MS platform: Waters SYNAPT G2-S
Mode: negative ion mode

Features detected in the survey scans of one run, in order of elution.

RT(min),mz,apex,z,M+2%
8.30,461.182,5.4e3,-,-
8.30,705.241,4.7e3,-,-
8.30,268.156,4.6e3,-,-
8.30,412.207,4.1e3,-,-
8.30,191.019,4.0e3,-,-
8.30,686.276,4.0e3,-,-
8.30,404.175,3.8e3,-,-
8.30,573.197,3.8e3,-,-
8.30,287.150,3.8e3,-,-
8.30,391.196,3.7e3,-,-
8.32,449.183,2.9e4,-,-
8.32,355.120,1.7e4,1,-
8.32,489.215,1.4e4,1,-
8.32,1151.535,8.6e3,1,-
8.32,273.150,7.2e3,-,-
8.32,517.175,6.8e3,-,-
8.32,769.264,5.7e3,-,-
8.32,427.163,5.4e3,-,-
8.32,585.171,4.6e3,-,-
8.32,597.130,4.5e3,-,-
8.32,399.203,3.8e3,-,-
8.34,751.253,3.2e4,1,-
8.34,491.194,3.1e4,-,-
8.34,1179.531,2.3e4,1,-
8.34,518.280,2.1e4,1,-
8.34,477.251,1.5e4,-,-
8.34,1188.567,1.4e4,1,-
8.34,965.295,1.0e4,1,-
8.34,610.149,9.8e3,-,-
8.34,229.017,9.8e3,-,-
8.34,829.318,9.5e3,-,-
8.34,778.301,9.2e3,-,-
8.34,485.077,6.6e3,-,-
8.34,303.055,5.0e3,-,-
8.34,817.319,4.9e3,-,-
8.34,273.986,4.5e3,-,-
8.34,149.060,4.1e3,-,-
8.34,625.216,3.5e3,-,-
8.35,877.404,1.8e4,1,-
8.35,1147.540,1.1e4,-,-
